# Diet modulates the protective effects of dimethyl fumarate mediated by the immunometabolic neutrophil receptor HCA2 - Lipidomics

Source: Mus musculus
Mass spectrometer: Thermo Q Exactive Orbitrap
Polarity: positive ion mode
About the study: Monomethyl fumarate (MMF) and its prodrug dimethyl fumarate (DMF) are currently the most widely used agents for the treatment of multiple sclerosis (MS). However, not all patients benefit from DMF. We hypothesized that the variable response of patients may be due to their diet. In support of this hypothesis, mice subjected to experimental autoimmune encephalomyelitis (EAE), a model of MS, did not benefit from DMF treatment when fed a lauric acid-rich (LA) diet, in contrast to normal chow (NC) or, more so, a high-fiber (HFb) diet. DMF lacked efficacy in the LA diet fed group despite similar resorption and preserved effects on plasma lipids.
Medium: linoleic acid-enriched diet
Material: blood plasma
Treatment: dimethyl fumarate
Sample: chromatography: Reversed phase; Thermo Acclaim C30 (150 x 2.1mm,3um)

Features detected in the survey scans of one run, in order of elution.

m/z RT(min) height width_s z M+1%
1560.093 7.95 5.4e6 43 - -
1641.086 7.95 5.0e6 14 1 116
1087.683 7.95 4.1e6 10 1 53
1610.108 7.95 3.9e6 34 1 101
738.541 7.95 3.3e6 14 - -
1663.067 7.95 3.2e6 14 - -
750.563 7.95 3.0e6 14 - -
1685.050 7.95 2.6e6 14 1 71
1065.701 7.95 1.9e6 14 1 58
790.571 7.95 1.8e6 20 - -
791.575 7.95 1.5e6 17 - -
714.505 7.95 1.4e6 17 - -
1194.323 7.95 1.4e6 30 - -
573.487 7.95 8.4e5 17 - -
936.653 7.95 6.1e5 17 2 95
256.299 7.95 6.0e5 27 - -
1676.080 7.95 4.8e5 30 - -
664.526 8.00 9.1e6 20 1 40
586.436 8.00 5.9e6 14 1 41
885.547 8.00 4.3e6 14 1 62
907.529 8.00 4.1e6 17 1 52
820.524 8.00 3.4e6 20 1 48
1195.328 8.00 2.3e6 21 2 91
911.614 8.00 1.6e6 14 1 49
1661.134 8.00 1.5e6 14 - -
1207.832 8.00 1.5e6 27 - -
929.508 8.00 1.4e6 14 - -
1711.067 8.00 1.4e6 17 1 98
1182.822 8.00 1.1e6 31 2 103
841.615 8.00 1.0e6 17 - -
940.524 8.00 8.8e5 20 - -
805.052 8.00 7.5e5 31 - -
1698.067 8.00 5.9e5 17 - -
872.536 8.06 5.7e6 24 1 52
790.534 8.06 5.1e6 17 1 60
1288.961 8.06 2.9e6 14 1 95
764.521 8.06 2.0e6 20 1 45
467.408 8.06 1.8e6 14 - -
1618.090 8.06 1.8e6 14 1 52
686.510 8.06 1.4e6 20 - -
889.525 8.06 1.1e6 20 - -
745.478 8.06 1.0e6 20 - -
878.565 8.12 1.3e7 27 1 52
852.558 8.12 7.9e6 17 1 49
857.515 8.12 3.1e6 24 1 56
835.531 8.12 2.2e6 24 1 46
879.498 8.12 1.2e6 14 - -
1262.946 8.12 9.6e5 14 1 65
844.585 8.12 4.3e5 13 - -
816.549 8.17 4.1e6 16 1 46
882.599 8.17 3.7e6 13 1 61
690.541 8.17 3.5e6 20 1 40
922.551 8.17 1.4e6 13 - -
1477.859 8.17 9.9e5 13 - -
1626.062 8.17 8.8e5 17 - -
946.555 8.17 7.0e5 14 - -
830.679 8.17 5.3e5 13 - -
712.520 8.17 5.0e5 13 - -
1592.074 8.17 4.6e5 27 - -
766.534 8.23 1.1e7 13 1 45
839.553 8.23 6.8e6 13 1 54
846.522 8.23 6.7e6 13 - -
762.539 8.23 4.3e6 13 - -
822.526 8.23 2.3e6 10 1 45
1496.108 8.23 8.0e5 13 1 108
1650.063 8.23 7.1e5 24 - -
1494.884 8.23 6.5e5 13 - -
759.560 8.29 1.0e7 19 - -
649.517 8.29 3.3e6 16 - -
827.595 8.29 2.7e6 34 - -
1536.090 8.29 2.2e6 10 - -
1500.099 8.29 2.0e6 10 1 91
1526.112 8.29 1.2e6 13 - -
1584.099 8.34 1.0e7 12 1 83
766.573 8.34 9.5e6 16 1 57
1610.111 8.34 9.2e6 16 1 107
1550.110 8.34 6.4e6 16 1 109
1598.118 8.34 3.4e6 24 1 97
806.467 8.39 1.0e7 24 - -
2441.678 8.39 8.6e6 10 - -
2337.674 8.39 6.8e6 14 - -
1985.890 8.39 6.1e6 10 1 90
1576.125 8.39 5.3e6 17 1 90
1531.617 8.39 5.2e6 10 2 292
1987.392 8.39 5.1e6 10 1 55
1624.122 8.39 4.9e6 14 1 51
2390.669 8.39 4.6e6 16 1 61
1624.624 8.39 4.5e6 10 - -
1583.617 8.39 4.4e6 14 1 56
2388.671 8.39 4.3e6 10 - -
2038.893 8.39 3.9e6 14 - -
2037.389 8.39 3.3e6 10 - -
1975.908 8.39 3.1e6 14 - -
2026.396 8.39 3.1e6 14 2 140
1635.618 8.39 3.0e6 14 - -
1574.112 8.39 2.8e6 28 - -
2417.685 8.39 2.7e6 14 - -
2379.689 8.39 2.6e6 14 - -
1974.396 8.39 2.5e6 14 1 164
2039.400 8.39 2.3e6 14 - -
2364.681 8.39 2.2e6 18 1 94
2403.677 8.39 2.2e6 14 - -
1221.344 8.39 1.8e6 9 - -
685.562 8.44 8.5e6 18 1 41
1459.118 8.44 8.0e6 21 1 83
716.554 8.44 6.8e6 18 1 39
1572.625 8.44 5.4e6 14 1 55
1485.131 8.44 4.4e6 18 1 92
2314.685 8.44 3.0e6 18 - -
2015.913 8.44 2.8e6 14 - -
2015.407 8.44 2.4e6 18 - -
1977.915 8.44 2.2e6 11 - -
1653.089 8.44 1.9e6 21 1 93
1546.115 8.44 1.7e6 28 - -
1648.122 8.44 1.6e6 18 - -
1409.098 8.51 1.2e7 15 1 122
1977.410 8.51 3.0e6 14 - -
2000.396 8.51 2.8e6 18 - -
1999.898 8.51 2.6e6 14 1 96
1586.611 8.51 2.1e6 36 - -
1949.892 8.51 1.8e6 36 - -
1962.398 8.51 1.7e6 18 - -
1937.396 8.51 1.7e6 26 - -
1601.119 8.51 1.6e6 18 - -
1648.623 8.51 1.6e6 18 - -
2354.174 8.51 1.4e6 36 - -
802.593 8.57 1.4e7 19 1 41
1660.124 8.57 1.0e7 18 1 115
601.518 8.57 7.8e6 15 - -
1557.130 8.57 5.5e6 15 1 98
1604.085 8.57 2.9e6 31 - -
790.576 8.57 2.0e6 21 - -
1951.893 8.57 1.8e6 22 - -
1549.108 8.57 1.3e6 31 - -
737.639 8.63 1.3e7 11 - -
728.518 8.63 1.2e7 15 - -
1560.092 8.63 1.1e7 15 1 101
1435.118 8.63 1.0e7 15 - -
815.551 8.63 7.4e6 15 - -
858.597 8.69 1.3e7 30 1 62
792.587 8.69 1.3e7 18 1 53
625.517 8.69 1.2e7 18 1 49
1400.822 8.69 7.8e6 14 1 67
841.567 8.69 5.6e6 14 - -
826.595 8.69 4.3e6 41 - -
2319.664 8.75 6.2e6 18 - -
1606.097 8.75 4.2e6 26 - -
2271.670 8.75 3.6e6 22 - -
2306.668 8.75 3.3e6 28 1 78
1586.107 8.81 1.3e7 22 1 102
1955.910 8.81 9.7e6 15 - -
782.450 8.81 7.7e6 15 - -
1966.400 8.81 5.6e6 18 1 78
1941.892 8.81 5.1e6 18 - -
2345.179 8.81 4.8e6 15 2 210
1942.397 8.81 3.9e6 34 - -
2331.680 8.81 3.8e6 15 1 123
1563.620 8.81 3.6e6 37 - -
2343.676 8.81 3.4e6 15 1 96
1954.395 8.81 3.4e6 38 2 172
2368.177 8.81 2.8e6 18 2 223
623.503 8.88 1.1e7 15 - -
2369.680 8.88 7.9e6 22 1 87
1526.123 8.88 6.5e6 18 - -
1575.114 8.88 5.4e6 18 - -
1967.908 8.88 4.8e6 15 - -
575.502 8.88 4.5e6 18 - -
755.605 8.88 2.5e6 15 - -
2355.673 8.88 1.8e6 22 - -
790.538 8.93 7.9e6 14 - -
1980.407 8.93 5.8e6 11 - -
520.508 8.93 4.4e6 22 - -
1523.090 8.93 4.0e6 30 - -
1932.418 9.00 9.3e6 34 1 67
1501.119 9.00 8.0e6 14 - -
2320.668 9.00 5.1e6 37 - -
758.457 9.05 9.2e6 15 - -
1932.920 9.05 5.8e6 30 1 72
1921.429 9.05 5.5e6 19 - -
2326.177 9.05 3.2e6 23 - -
2301.204 9.05 2.9e6 15 2 291
2300.707 9.11 1.3e7 15 1 66
2296.671 9.11 1.1e7 22 1 108
1516.970 9.11 9.6e6 15 - -
379.027 9.11 7.7e6 15 2 38
601.519 9.11 7.1e6 27 1 51
2297.177 9.11 6.9e6 26 2 175
379.278 9.11 6.6e6 15 - -
1906.398 9.11 4.2e6 26 2 204
2312.706 9.11 3.8e6 15 - -
2308.174 9.11 2.3e6 30 2 227
790.571 9.18 1.2e7 16 1 60
1556.090 9.18 1.1e7 23 2 150
2321.686 9.18 9.9e6 23 1 175
2322.186 9.18 8.6e6 23 2 202
1540.621 9.18 7.1e6 19 1 86
1552.620 9.18 6.8e6 19 2 117
2334.692 9.18 6.4e6 38 1 204
1929.891 9.18 5.9e6 23 2 126
1645.115 9.18 4.6e6 23 - -
1159.830 9.18 3.0e6 34 2 134
2313.193 9.18 3.0e6 19 - -
1916.894 9.18 2.7e6 16 2 195
796.521 9.18 2.1e6 26 - -
2348.698 9.24 1.2e7 34 1 82
1569.606 9.24 1.1e7 23 1 85
2335.192 9.24 7.8e6 27 2 166
1551.618 9.24 7.8e6 16 2 179
1172.339 9.24 7.6e6 12 2 106
2349.203 9.24 7.4e6 27 - -
2326.697 9.24 6.6e6 30 1 63
1942.898 9.24 6.4e6 27 2 149
1554.638 9.24 5.3e6 15 - -
1935.397 9.24 3.6e6 15 - -
822.538 9.24 2.5e6 15 - -
1564.629 9.31 1.1e7 26 1 83
1577.633 9.31 1.0e7 12 2 140
1970.429 9.31 7.7e6 12 - -
1582.617 9.31 6.7e6 15 2 137
651.532 9.31 5.6e6 15 - -
1185.341 9.31 5.2e6 26 2 159
1590.646 9.31 4.4e6 15 1 76
2351.700 9.31 4.1e6 26 - -
1968.916 9.31 3.7e6 15 1 171
2373.708 9.31 3.4e6 12 - -
1608.123 9.31 3.2e6 15 - -
1581.607 9.31 3.2e6 26 - -
1982.437 9.31 2.4e6 18 - -
2376.703 9.31 1.9e6 18 - -
1589.637 9.31 1.9e6 15 - -
2377.674 9.31 1.8e6 23 - -
1621.119 9.38 1.0e7 19 - -
846.597 9.38 7.1e6 14 1 51
816.591 9.38 5.3e6 15 - -
1947.894 9.38 2.4e6 30 2 125
706.538 9.38 2.1e6 26 - -
690.542 9.43 7.9e6 10 1 44
837.550 9.43 5.2e6 14 - -
868.641 9.43 4.8e6 18 - -
781.616 9.43 3.5e6 14 - -
731.603 9.43 2.6e6 22 - -
603.533 9.49 9.2e6 18 - -
1559.174 9.49 7.0e6 18 - -
1614.142 9.49 6.8e6 18 1 101
1574.108 9.49 5.2e6 14 - -
742.573 9.49 2.8e6 18 - -
1536.184 9.55 1.1e7 18 - -
1560.180 9.55 1.1e7 14 - -
1600.163 9.55 1.0e7 26 1 88
1646.117 9.55 4.5e6 14 - -
751.600 9.55 3.0e6 15 - -
1576.166 9.61 1.2e7 22 1 109
1499.174 9.61 7.2e6 15 - -
1626.184 9.61 6.3e6 15 1 100
784.682 9.61 6.2e6 48 - -
784.703 9.61 3.5e6 18 1 52
2480.724 9.61 3.3e6 18 - -
784.467 9.61 3.2e6 29 - -
785.490 9.61 2.9e6 29 - -
2455.721 9.61 2.8e6 12 - -
786.515 9.61 2.3e6 29 - -
1717.119 9.61 1.7e6 29 - -
1721.155 9.68 1.3e7 15 1 96
1550.150 9.68 1.0e7 15 1 119
909.545 9.68 8.1e6 18 1 60
1527.115 9.68 5.8e6 18 - -
1633.124 9.68 4.4e6 22 1 96
1693.121 9.68 4.1e6 22 1 95
1629.188 9.68 3.3e6 15 1 97
1662.141 9.68 1.1e6 18 - -
1580.162 9.74 1.2e7 26 1 96
1668.194 9.74 9.1e6 15 1 113
601.519 9.74 7.7e6 18 1 48
1502.152 9.74 4.8e6 18 1 66
1476.135 9.74 3.7e6 15 1 111
1719.135 9.74 2.8e6 22 1 91
2482.727 9.74 1.2e6 15 - -
1606.180 9.80 8.7e6 18 1 95
774.545 9.80 4.9e6 18 - -
1659.136 9.80 2.0e6 35 - -
1667.176 9.80 1.9e6 14 - -
1608.631 9.80 1.8e6 14 - -
1605.660 9.80 1.6e6 22 - -
743.608 9.80 1.4e6 25 - -
1200.372 9.80 1.3e6 18 - -
828.610 9.80 1.1e6 20 - -
1615.653 9.85 2.7e6 22 - -
1211.362 9.85 2.6e6 17 2 139
1564.122 9.85 2.5e6 11 1 75
1617.661 9.85 2.2e6 14 - -
1224.368 9.85 1.8e6 17 1 95
1212.870 9.85 1.6e6 26 - -
788.557 9.85 1.3e6 17 - -
714.541 9.85 1.2e6 17 - -
1237.378 9.85 9.3e5 14 - -
880.590 9.92 1.1e7 14 1 46
856.582 9.92 1.0e7 31 - -
804.612 9.92 7.3e6 17 1 50
818.566 9.92 6.8e6 17 1 55
1647.127 9.92 4.2e6 36 1 90
863.563 9.92 4.1e6 17 - -
829.616 9.92 3.2e6 17 1 38
812.543 9.92 2.9e6 14 - -
822.540 9.92 2.4e6 31 - -
885.547 9.92 2.4e6 14 1 58
826.595 9.92 1.2e6 17 - -
711.566 9.98 1.3e7 13 1 34
780.553 9.98 1.2e7 20 1 48
723.510 9.98 1.1e7 13 - -
1469.013 9.98 1.1e7 10 1 92
1448.035 9.98 9.1e6 14 1 48
1473.046 9.98 8.9e6 10 1 76
570.547 9.98 7.1e6 13 1 44
874.555 9.98 3.6e6 28 1 59
900.570 9.98 2.4e6 16 1 61
844.584 9.98 1.9e6 14 - -
848.557 9.98 1.3e6 17 - -
625.519 10.03 9.1e6 13 1 46
750.544 10.03 8.9e6 28 1 53
651.535 10.03 4.8e6 16 - -
740.557 10.03 3.4e6 16 1 51
1550.118 10.03 2.6e6 16 1 107
804.553 10.03 2.3e6 20 - -
1599.133 10.03 1.0e6 17 - -
1636.149 10.03 8.9e5 17 - -
615.534 10.08 3.6e6 12 - -
820.580 10.08 3.4e6 20 - -
1527.157 10.08 3.3e6 12 - -
1562.193 10.13 8.7e6 10 1 112
1575.150 10.13 6.4e6 14 - -
1600.165 10.13 5.0e6 14 1 151
792.552 10.13 4.3e6 14 1 44
1605.201 10.19 8.3e6 25 1 97
1591.650 10.19 5.4e6 11 2 307
1976.939 10.19 4.8e6 17 - -
1198.360 10.19 4.5e6 11 - -
1603.652 10.19 4.4e6 24 1 92
2373.715 10.19 4.3e6 17 1 165
1579.653 10.19 3.9e6 20 - -
1596.656 10.19 3.6e6 11 1 83
1971.942 10.19 3.5e6 22 - -
1981.943 10.19 3.4e6 11 1 145
1984.445 10.19 3.4e6 20 - -
1984.951 10.19 3.4e6 22 - -
1212.369 10.19 3.2e6 39 - -
1973.950 10.19 2.4e6 20 - -
1994.943 10.19 2.3e6 18 2 217
1616.159 10.26 1.4e7 22 1 91
785.664 10.26 7.9e6 18 - -
2008.447 10.26 5.2e6 15 - -
814.610 10.26 5.1e6 20 - -
2007.947 10.26 5.1e6 15 1 88
2022.458 10.26 5.0e6 15 - -
1560.129 10.26 4.7e6 40 - -
1534.121 10.26 4.2e6 20 1 102
2010.463 10.26 4.1e6 15 - -
2403.750 10.26 4.0e6 16 - -
2413.753 10.26 3.9e6 16 - -
1616.660 10.26 3.9e6 28 - -
577.519 10.26 3.7e6 20 - -
1618.668 10.26 3.3e6 28 - -
2388.738 10.26 3.1e6 20 - -
2011.967 10.26 3.0e6 20 - -
2002.455 10.26 2.6e6 18 - -
2402.246 10.26 2.5e6 20 - -
1610.153 10.26 2.4e6 15 - -
2394.724 10.26 1.9e6 18 - -
1640.158 10.32 1.1e7 15 1 149
1628.198 10.32 7.0e6 15 1 111
810.521 10.32 6.3e6 15 - -
1602.178 10.32 5.7e6 21 1 127
2401.742 10.32 4.0e6 16 - -
2020.444 10.32 3.7e6 15 - -
1998.460 10.32 2.1e6 15 - -
1565.200 10.38 1.1e7 20 - -
756.551 10.38 1.0e7 12 - -
820.620 10.38 7.3e6 20 1 49
1528.168 10.38 5.0e6 30 1 63
1985.955 10.38 2.2e6 20 2 131
1504.166 10.45 9.5e6 23 - -
1649.152 10.45 9.5e6 23 1 73
792.588 10.45 9.2e6 12 - -
1454.870 10.45 7.7e6 16 - -
1530.180 10.45 6.5e6 16 - -
1675.165 10.45 3.2e6 27 - -
907.607 10.45 2.8e6 19 - -
627.535 10.51 1.3e7 16 1 47
760.698 10.51 1.3e7 19 - -
1587.138 10.51 1.3e7 12 1 37
807.635 10.51 7.3e6 16 - -
760.453 10.51 6.1e6 19 - -
2672.527 10.51 5.3e6 15 - -
2302.226 10.51 5.0e6 15 2 210
1151.362 10.51 4.5e6 15 2 121
2292.741 10.58 1.1e7 15 - -
1899.950 10.58 1.0e7 15 2 159
2293.244 10.58 1.0e7 15 - -
1521.369 10.58 8.5e6 15 - -
1519.961 10.58 8.5e6 15 1 104
1531.656 10.58 8.4e6 15 2 93
